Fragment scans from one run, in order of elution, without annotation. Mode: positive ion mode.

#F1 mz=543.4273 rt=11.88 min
543.428 999
203.059 27
541.451 20

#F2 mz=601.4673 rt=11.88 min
601.469 999
598.447 358
599.451 331
598.947 322
599.954 183
365.114 19
597.921 14

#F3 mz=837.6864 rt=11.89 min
837.687 999
835.620 71
817.900 25
834.644 19
794.774 19
818.226 15
817.562 13
835.959 10
833.628 9
835.462 9
795.042 8
795.287 8
794.530 8
818.569 7
834.477 7
834.955 7
783.778 7
233.178 6

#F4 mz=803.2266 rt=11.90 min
803.226 999
554.376 47
409.272 41
762.022 39
496.332 39
525.355 35
467.312 34
783.773 33
438.289 32
380.244 27
784.027 26
762.268 26
554.880 25
447.299 24
525.856 22
737.513 22
505.335 21
761.523 21

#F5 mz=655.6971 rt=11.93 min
655.697 999
653.482 64
504.333 39
377.220 35
496.332 30
653.983 26
417.267 26
117.092 25
438.781 25

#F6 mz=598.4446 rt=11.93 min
598.445 999
596.418 64
596.917 45
595.409 42
457.312 32

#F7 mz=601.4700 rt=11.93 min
601.469 999
598.446 427
599.450 359
598.946 307
599.955 204
597.917 29

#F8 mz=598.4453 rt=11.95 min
598.445 999
596.427 88
595.423 42
596.387 37
595.383 36
365.109 35

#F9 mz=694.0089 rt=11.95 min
691.589 999
694.009 978
692.220 561
692.473 449
691.972 294
691.527 186
690.528 168
333.183 43
677.710 31
409.326 30
552.377 30
552.879 24
177.112 23
533.362 23
438.798 22
691.156 22
690.991 22
691.866 21

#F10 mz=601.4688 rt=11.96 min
601.469 999
598.445 394
599.453 386
598.950 257
599.957 223
597.922 28
598.539 17

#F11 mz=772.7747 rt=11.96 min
772.772 999
769.658 333
770.667 179
769.513 122
736.242 70
736.508 50
769.276 46
769.904 40
769.765 35
769.107 31
417.259 31
650.436 30
761.777 29
577.375 28
678.458 27
482.314 26
770.020 26
703.232 26

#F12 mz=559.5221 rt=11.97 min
559.521 999
557.443 368
557.345 9

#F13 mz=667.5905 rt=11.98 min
665.575 999
667.589 815
409.332 29

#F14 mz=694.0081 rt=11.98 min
691.591 999
694.010 524
692.220 344
692.477 262
691.971 199
690.524 108
559.523 33
409.335 21
446.289 20
409.275 17
377.218 17
655.696 15
678.464 13
552.377 13
533.346 13
658.488 12
323.298 12
690.871 12

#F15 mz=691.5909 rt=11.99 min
691.590 999
689.523 479
688.549 49
688.715 32
688.471 22
688.971 22
323.298 21
559.520 20
552.383 19
689.369 18
333.193 17
453.287 15
395.255 14
409.332 14
419.226 13
687.800 13
569.382 11
410.325 11

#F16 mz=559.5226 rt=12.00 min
559.522 999
557.444 270

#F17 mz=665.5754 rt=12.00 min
665.575 999
409.334 36
662.502 13
663.476 11

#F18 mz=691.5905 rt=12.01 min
691.591 999
689.524 277
688.550 23
409.335 20
552.382 9
559.515 9
323.297 8
689.847 7
689.217 7
563.344 7
487.326 7
688.717 7
324.328 7
117.093 7
688.976 7
377.217 6
289.160 6
689.320 6

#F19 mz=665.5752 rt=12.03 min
665.575 999
409.334 33
662.494 11
410.340 9
663.464 9

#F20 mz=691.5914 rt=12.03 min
691.591 999
689.524 170
409.335 20
688.543 18
323.299 9
410.334 8
324.309 8
333.192 7
366.238 6

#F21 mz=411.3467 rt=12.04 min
411.347 999
410.472 71
411.478 24

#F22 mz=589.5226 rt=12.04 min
589.521 999
587.454 393
586.474 35
587.555 17
586.952 9
203.053 7

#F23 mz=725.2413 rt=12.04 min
725.241 999
685.439 97
723.531 95
554.373 58
438.293 48
722.516 46
409.273 43
721.558 43
641.434 35
723.072 35
694.008 34
723.619 34
722.869 33
467.316 32
612.414 32
692.479 31
693.510 30
723.390 29

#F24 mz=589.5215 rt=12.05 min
589.521 999
587.453 296
586.475 31
587.559 20
587.361 8
586.949 8
307.263 7
310.322 6

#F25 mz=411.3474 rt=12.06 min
411.348 999
410.472 53

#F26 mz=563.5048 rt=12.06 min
563.505 999
560.527 174
560.397 110
561.404 89
560.885 66
560.443 43
561.522 34
561.882 29
158.967 24
561.320 20

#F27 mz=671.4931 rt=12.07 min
668.593 999
671.493 985
669.592 250
667.588 171
669.453 37
669.847 29
668.993 25
655.442 25
655.683 24
669.959 24
669.358 18
667.468 17
323.295 17
530.865 16
668.421 16
333.188 14
295.271 13

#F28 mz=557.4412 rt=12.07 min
557.442 999
554.373 25
554.871 18
555.464 17

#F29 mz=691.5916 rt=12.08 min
691.591 999
689.524 75
409.332 31
688.549 8
410.341 6

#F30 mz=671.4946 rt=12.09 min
671.495 999
668.592 713
669.594 169
667.586 142
669.453 35
669.956 29
669.843 23
323.298 22
530.361 22
655.691 17
333.196 16
668.976 16
668.406 16
377.219 13
177.114 12
655.951 11
375.206 11

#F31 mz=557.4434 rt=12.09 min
557.443 999
554.392 28
554.880 20
555.374 18

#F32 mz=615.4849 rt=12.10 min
615.485 999
612.453 59
611.960 30
613.464 27
611.915 18

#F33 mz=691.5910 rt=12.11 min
691.591 999
689.526 50
409.331 28
688.543 7
410.338 7

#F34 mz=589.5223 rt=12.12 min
589.523 999
587.456 282
586.479 29
587.545 9

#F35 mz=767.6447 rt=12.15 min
767.644 999
750.758 24
751.261 24
751.010 22
511.406 18
725.740 16
764.568 16
750.509 13
725.002 13
725.245 12
725.495 11
765.461 9
765.562 8
766.033 7
764.388 6
554.382 6
671.496 6
736.242 6

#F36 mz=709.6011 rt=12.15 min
709.601 999
706.514 108
707.019 61
706.141 57
707.514 49
692.222 35
705.797 24
706.806 23
692.483 23
692.720 22
691.976 22
583.390 17
708.025 16
409.272 16
447.287 16
467.313 14
438.293 14
380.245 13

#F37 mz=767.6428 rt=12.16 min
767.643 999
751.012 19
764.559 19
750.514 16
750.764 16
511.401 12
751.518 11
765.569 10
751.260 10
512.397 9
725.244 8
751.768 7
725.503 7
764.882 6
612.416 5
724.992 5
764.658 5
763.542 5

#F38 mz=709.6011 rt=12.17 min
709.601 999
706.512 85
707.018 64
706.477 57
706.141 52
692.222 38
707.516 34
691.966 30
706.811 19
708.024 17
496.339 15
692.470 15
438.292 15
525.355 14
509.422 14
692.975 12
380.250 12
612.911 11

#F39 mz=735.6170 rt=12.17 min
735.617 999
733.551 200
732.557 76
732.036 29
733.042 28
703.470 17
733.884 17
733.455 15
692.474 14
481.395 13
692.217 12
731.559 10
556.376 9
734.047 9
703.227 9
490.318 8
671.501 7
691.987 7

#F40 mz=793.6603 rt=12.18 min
793.661 999
791.594 149
790.616 25
750.757 24
750.518 20
751.008 20
438.293 19
496.333 18
409.268 16
773.276 15
467.812 15
791.432 15
467.307 14
791.923 14
751.260 14
789.609 13
438.792 13
380.242 12

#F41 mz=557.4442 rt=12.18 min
557.443 999
554.881 20
554.387 18
555.433 15

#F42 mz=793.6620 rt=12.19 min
793.660 999
791.593 86
790.617 22
750.750 17
467.310 16
791.421 12
496.335 11
750.508 11
409.271 11
773.271 10
751.007 9
438.292 9
789.600 8
641.452 8
791.956 8
511.403 8
351.230 7
583.399 7

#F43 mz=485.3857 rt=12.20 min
485.386 999
482.559 21
135.007 16

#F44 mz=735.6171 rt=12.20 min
735.618 999
733.551 154
732.566 69
733.037 22
734.078 16
732.041 16
481.388 15
733.888 13
692.476 11
731.574 10
482.385 9
692.223 9
671.504 7
703.217 7
733.319 6
606.390 6
475.299 6
691.953 6

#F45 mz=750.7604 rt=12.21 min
750.759 999
747.564 663
748.568 394
714.235 60
689.578 41
747.396 37
739.502 36
714.734 34
748.421 34
747.056 31
748.374 30
747.011 30
747.256 27
748.008 26
133.088 25
99.080 25
402.268 25
424.287 25

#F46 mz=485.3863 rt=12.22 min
485.386 999
482.567 13

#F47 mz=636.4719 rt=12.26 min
636.473 999
633.688 102
633.478 91
633.941 73
634.440 65
634.193 36
508.351 29
377.214 26
297.282 25
333.184 23
634.941 21
508.859 21

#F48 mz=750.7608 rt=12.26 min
750.758 999
747.567 602
748.567 356
747.417 49
747.471 37
714.229 30
569.381 29
511.839 29
133.087 28
689.575 27
635.425 23
690.583 23
736.497 22
173.097 22
748.865 22
747.743 22
714.975 20
605.884 20

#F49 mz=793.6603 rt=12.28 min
793.660 999
791.595 42
750.754 9
790.616 8
511.399 8
751.004 7
791.422 6
791.938 6
323.302 5

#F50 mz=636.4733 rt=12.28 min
636.475 999
633.684 141
633.437 85
633.938 85
633.480 79
634.187 68
634.452 51
333.189 35
634.936 34
508.351 21
508.850 19

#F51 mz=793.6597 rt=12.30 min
793.660 999
791.596 47
751.009 9
790.612 9
511.401 8
496.333 7
751.263 6
750.761 6
773.021 5

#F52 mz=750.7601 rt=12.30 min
750.758 999
747.566 600
748.569 279
606.397 30
747.071 26
89.061 24
475.302 24
739.743 23
438.292 22
562.370 21
605.911 21
679.447 21
747.409 20
714.502 20
255.161 18
747.804 18
540.873 18
714.238 18

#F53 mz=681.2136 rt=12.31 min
681.217 999
679.504 148
649.484 65
678.504 63
677.964 52
678.996 45
679.597 44
377.222 44
678.458 39
678.642 34
678.853 34
677.465 27
496.335 27
554.891 25
333.193 24
555.370 24
446.283 24
533.885 24

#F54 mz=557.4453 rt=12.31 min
557.443 999
554.377 23
555.427 22
554.879 15
555.366 15

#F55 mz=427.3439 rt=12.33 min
427.344 999
425.362 13

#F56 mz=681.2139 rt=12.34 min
681.216 999
679.503 88
678.654 50
678.444 45
679.581 42
649.984 40
677.995 34
678.507 33
467.316 31
468.310 26
649.495 26
554.372 26
678.257 24
424.279 24
496.335 24
447.300 23
613.897 21
612.421 21

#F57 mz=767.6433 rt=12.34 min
767.646 999
750.754 125
764.640 110
751.006 91
763.639 70
764.575 63
750.510 60
765.551 45
751.251 40
554.381 36
519.345 33
729.508 32
764.406 30
729.006 30
583.393 27
525.354 27
577.380 26
442.281 26

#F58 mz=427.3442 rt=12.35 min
427.344 999
425.291 19
425.370 16
387.231 14

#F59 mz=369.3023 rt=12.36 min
369.302 999
368.431 197
369.442 55

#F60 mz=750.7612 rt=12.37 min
750.759 999
747.568 764
748.571 349
748.877 40
380.248 37
739.751 37
467.318 36
525.355 35
460.302 34
409.264 34
747.063 33
438.286 30
117.091 27
547.867 25
748.156 23
583.396 23
496.330 22
710.479 22

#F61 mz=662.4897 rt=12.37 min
659.513 999
662.492 719
660.515 394
659.999 58
660.840 44
659.586 29
660.429 28
660.642 26
333.188 24
135.014 20

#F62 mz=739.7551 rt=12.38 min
739.752 999
736.621 470
737.632 211
736.515 48
735.616 38
736.450 35
737.561 33
736.022 33
620.422 32
377.221 29
725.488 27
598.914 27
737.477 27
738.024 26
569.369 25
736.951 25
692.226 24
410.262 21

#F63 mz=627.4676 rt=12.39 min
627.469 999
624.041 58
625.445 47
500.356 29
625.398 28

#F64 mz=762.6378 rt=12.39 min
762.638 999
240.235 217
759.651 75
760.654 59
520.425 39
241.238 34
481.395 20
750.766 19
751.015 18
554.373 16
761.067 15
521.437 15
760.412 14
522.422 13
679.464 12
759.055 12

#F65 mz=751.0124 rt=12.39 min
751.012 999
747.567 531
748.567 445
649.474 42
578.374 38
739.489 37
748.376 37
496.334 34
467.316 31
554.878 31
747.464 30
725.147 29
475.307 29
749.260 28
351.233 27
496.839 27
409.769 26
749.389 26

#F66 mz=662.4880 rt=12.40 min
659.515 999
662.490 990
660.516 475
333.190 70
522.376 40
659.978 37
660.844 32
658.990 26
321.283 26
660.384 23

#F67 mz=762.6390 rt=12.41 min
762.637 999
240.235 198
759.658 72
520.429 44
241.237 36
760.651 35
481.391 34
184.076 23
750.510 23
521.431 23
751.018 21
761.024 19
750.764 19
554.384 17
522.428 17
496.325 17
760.537 17
525.356 16

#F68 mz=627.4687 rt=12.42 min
627.470 999
625.448 47
624.038 45
289.163 27
240.234 23
625.328 21
500.855 20
625.041 17

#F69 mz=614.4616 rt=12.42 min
614.460 999
612.422 83
611.937 51
611.433 48
611.391 31
297.281 31

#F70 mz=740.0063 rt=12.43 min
740.004 999
736.622 147
737.627 130
736.533 57
518.352 35
709.523 32
728.496 32
737.512 32
736.493 30
737.431 29
728.757 26
649.427 25
585.369 24
333.202 23
725.695 23
728.998 23
554.879 23
591.389 22

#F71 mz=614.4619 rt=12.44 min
614.460 999
612.453 59
611.427 33
611.935 29
289.160 21
486.342 20
486.842 18

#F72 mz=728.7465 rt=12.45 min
728.746 999
725.486 228
725.156 152
725.631 148
725.823 73
685.450 53
725.754 51
725.877 48
725.273 46
726.162 41
726.628 37
725.079 33
692.232 31
692.465 30
490.310 28
686.458 25
424.277 25
649.441 24

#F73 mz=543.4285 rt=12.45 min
543.429 999
541.449 23
203.055 19

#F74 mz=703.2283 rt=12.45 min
703.231 999
701.557 327
701.527 285
701.023 212
700.516 135
438.794 60
512.339 51
691.967 43
570.385 42
226.949 40
380.245 40
525.848 40

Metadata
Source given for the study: food metagenome
Mass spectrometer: maXis
Preparation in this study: Standard ethanol extraction of liquid foods; C18 reversed-phase UHPLC on a Bruker maXis Impact, positive polarity data-dependent MS/MS.
Sample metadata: method: C18 RP-UHPLC, positive mode, maXis Impact; extract: ethanol
Study: GFOP - Food - Plate8 normalLQ
